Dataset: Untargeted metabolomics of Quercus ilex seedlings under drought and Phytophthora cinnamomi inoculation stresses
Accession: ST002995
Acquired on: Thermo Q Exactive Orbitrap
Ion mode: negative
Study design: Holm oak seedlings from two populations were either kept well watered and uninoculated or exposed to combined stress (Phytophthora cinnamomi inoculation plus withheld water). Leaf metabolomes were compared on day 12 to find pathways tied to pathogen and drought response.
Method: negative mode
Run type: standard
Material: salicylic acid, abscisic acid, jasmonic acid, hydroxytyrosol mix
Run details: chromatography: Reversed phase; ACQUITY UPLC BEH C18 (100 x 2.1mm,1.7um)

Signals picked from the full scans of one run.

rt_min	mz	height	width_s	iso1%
6.69	476.0381	2.1e5	4	-
6.69	603.0656	2.0e5	3	-
6.69	471.0336	1.9e5	3	-
6.69	248.9428	1.2e5	21	-
6.69	110.9835	1.1e5	15	-
6.69	230.9342	1.0e5	52	-
6.69	141.0190	9.7e4	33	-
6.69	163.0034	9.5e4	46	-
6.70	403.0461	4.5e5	4	-
6.70	248.9734	4.3e5	11	-
6.70	431.0406	3.7e5	4	-
6.70	503.0463	3.1e5	4	-
6.70	204.9702	2.4e5	15	-
6.70	671.0519	2.4e5	3	-
6.70	513.0445	1.8e5	3	-
6.70	482.0043	1.7e5	3	-
6.70	457.0619	1.5e5	4	-
6.70	248.9772	1.4e5	15	-
6.70	609.0309	1.2e5	4	-
6.70	267.9188	9.3e4	12	-
6.70	109.0291	8.8e4	6	-
6.74	225.1129	4.1e5	4	-
6.76	112.9600	1.8e5	7	-
6.76	261.8506	1.7e5	58	-
6.76	112.4043	1.0e5	52	-
6.76	310.8873	8.6e4	11	-
6.77	87.0087	4.2e5	171	-
6.77	266.9040	9.5e4	17	-
6.78	89.0243	7.6e5	14	-
6.78	248.9184	1.0e5	14	-
6.78	272.8894	9.9e4	56	-
6.78	352.8531	9.8e4	41	-
6.78	172.0231	8.9e4	36	-
6.78	136.9173	8.4e4	15	-
6.78	156.8946	7.9e4	10	-
6.80	99.9255	5.4e5	21	-
6.80	334.9107	1.1e5	17	-
6.80	307.8554	8.3e4	30	-
6.81	143.9346	8.8e4	6	-
6.81	185.0816	7.7e4	20	-
6.81	371.8493	7.6e4	18	-
6.82	112.4217	4.1e5	5	-
6.82	222.9153	3.2e5	111	-
6.82	400.8561	1.1e5	66	-
6.82	396.8666	1.1e5	14	-
6.82	152.9044	8.7e4	32	-
6.82	368.9183	8.6e4	13	-
6.82	159.9818	8.1e4	7	-
6.84	146.9233	4.0e5	191	-
6.84	116.9240	1.1e5	25	-
6.84	375.8771	1.1e5	75	-
6.84	162.8932	8.6e4	17	-
6.85	488.8278	7.7e4	7	-
6.86	112.4192	7.1e5	6	-
6.86	170.9441	3.4e5	21	-
6.86	347.1493	1.1e5	3	-
6.86	117.9190	8.3e4	6	-
6.88	271.9289	9.7e4	50	-
6.88	278.9370	9.5e4	15	-
6.88	180.9309	8.4e4	9	-
6.89	112.4272	1.0e5	13	-
6.90	112.4203	7.3e5	8	-
6.90	219.9512	3.6e5	132	-
6.90	377.8663	3.3e5	100	-
6.90	291.8828	1.1e5	29	-
6.90	238.8804	9.7e4	76	-
6.90	253.9182	9.2e4	93	-
6.90	792.8583	9.0e4	10	-
6.90	104.9290	8.3e4	15	-
6.90	268.8773	8.3e4	24	-
6.90	197.8947	8.2e4	20	-
6.90	257.9187	8.0e4	9	-
6.90	336.8647	7.9e4	11	-
6.90	128.0352	7.7e4	15	-
6.92	243.1233	5.7e5	3	-
6.92	399.8481	1.3e5	21	-
6.92	383.8323	1.0e5	66	-
6.92	159.1024	9.7e4	11	-
6.92	234.9484	9.5e4	31	-
6.92	131.9514	9.2e4	31	-
6.93	112.9715	2.7e5	9	-
6.93	402.8564	1.0e5	20	-
6.93	297.9001	8.0e4	36	-
6.95	177.9567	3.2e5	247	-
6.95	343.9052	1.1e5	47	-
6.95	143.9352	9.6e4	44	-
6.95	159.9390	7.9e4	18	-
6.96	423.2018	1.4e5	6	-
6.96	173.0453	7.7e4	6	-
6.97	118.9265	5.3e5	213	-
6.97	96.9727	2.3e5	13	-
6.97	290.9027	1.4e5	32	-
6.97	224.9123	1.1e5	75	-
6.97	103.9202	8.5e4	6	-
6.97	248.9182	7.7e4	5	-
6.99	113.0242	4.4e5	9	-
6.99	113.0050	1.2e5	28	-
6.99	165.0190	1.0e5	25	-
6.99	188.8936	9.6e4	6	-
6.99	443.8643	8.7e4	16	-
7.00	293.8632	1.2e5	39	-
7.00	288.9360	9.1e4	31	-
7.01	112.4191	8.6e5	3	-
7.01	113.5561	8.6e5	4	-
7.01	325.1838	2.6e5	5	-
7.01	115.9958	1.9e5	5	-
7.01	130.9658	1.0e5	16	-
7.01	194.9055	8.8e4	79	-
7.01	464.8779	8.2e4	11	-
7.01	458.8375	7.6e4	7	-
7.03	243.1234	6.1e5	4	-
7.03	310.8795	9.7e4	28	-
7.03	248.9428	8.7e4	17	-
7.04	112.9649	9.2e4	17	-
7.04	588.8457	7.7e4	19	-
7.05	257.9186	1.0e5	14	-
7.05	117.9190	8.9e4	7	-
7.07	119.9075	1.8e5	77	-
7.09	398.8856	8.3e4	15	-
7.11	236.0959	1.0e6	4	-
7.11	115.9959	1.5e5	12	-
7.11	113.9259	1.1e5	9	-
7.11	136.9095	1.1e5	31	-
7.11	216.8985	9.1e4	58	-
7.11	119.9465	8.5e4	9	-
7.11	141.0190	7.9e4	6	-
7.12	99.9255	4.7e5	13	-
7.12	233.9474	1.2e5	113	-
7.12	174.9637	8.8e4	36	-
7.12	400.9085	8.8e4	4	-
7.12	149.0241	8.7e4	32	-
7.12	443.8644	8.2e4	9	-
7.12	341.8505	8.1e4	27	-
7.13	112.9594	1.6e5	13	-
7.13	159.9467	9.6e4	31	-
7.13	180.8619	9.0e4	21	-
7.13	368.9184	8.5e4	11	-
7.13	410.8599	8.4e4	9	-
7.13	535.8230	7.7e4	12	-
7.15	371.9002	5.6e5	174	-
7.15	246.8941	1.2e5	53	-
7.15	111.0089	8.6e4	14	-
7.15	421.8827	8.2e4	12	-
7.15	227.9663	8.1e4	6	-
7.16	112.9715	3.0e5	11	-
7.16	112.9470	1.9e5	4	-
7.16	174.9478	1.1e5	45	-
7.16	526.8244	8.6e4	9	-
7.16	234.9113	8.5e4	29	-
7.16	110.9854	8.3e4	43	-
7.16	333.9376	8.2e4	10	-
7.16	136.9827	7.6e4	7	-
7.17	201.1130	7.5e5	4	-
7.17	112.4044	1.1e5	63	-
7.17	300.8803	1.0e5	131	-
7.17	309.8558	8.9e4	7	-
7.19	113.5535	5.0e5	16	-
7.19	365.8859	1.9e5	111	-
7.19	270.9058	1.0e5	57	-
7.22	89.0243	7.0e5	31	-
7.22	117.9190	8.9e4	7	-
7.22	250.8251	8.3e4	16	-
7.22	247.1149	7.7e4	11	-
7.23	209.0945	4.8e5	5	-
7.23	142.9960	9.1e4	32	-
7.23	187.9415	8.4e4	32	-
7.24	112.9460	2.9e5	10	-
7.26	656.8840	5.0e5	8	-
7.26	355.0479	2.8e5	3	-
7.26	338.0457	2.1e5	4	-
7.26	335.0638	1.5e5	3	-
7.26	543.0380	1.5e5	3	-
7.26	468.0329	1.4e5	5	-
7.26	453.9257	9.7e4	29	-
7.26	420.8903	8.8e4	13	-
7.27	255.1234	1.0e6	3	-
7.27	339.0756	9.8e5	4	19
7.27	413.0800	8.6e5	3	-
7.27	329.0767	7.4e5	3	-
7.27	309.0430	6.5e5	3	-
7.27	112.4208	6.4e5	15	-
7.27	307.0949	6.0e5	3	-
7.27	397.0638	5.1e5	3	-
7.27	407.0628	4.8e5	4	-
7.27	481.0675	3.7e5	3	-
7.27	400.0456	3.3e5	3	-
7.27	386.0663	3.0e5	3	-
7.27	248.9725	2.8e5	41	-
7.27	267.0767	2.5e5	3	-
7.27	475.0503	2.2e5	3	-
7.27	724.8709	2.1e5	6	-
7.27	357.0483	1.8e5	3	-
7.27	323.0981	1.6e5	4	-
7.27	465.0512	1.4e5	3	-
7.27	549.0545	1.4e5	4	-
7.27	792.8579	1.3e5	6	-
7.27	423.0355	1.2e5	4	-
7.27	391.0470	1.1e5	4	-
7.28	115.9960	1.6e5	17	-
7.28	113.0112	1.4e5	13	-
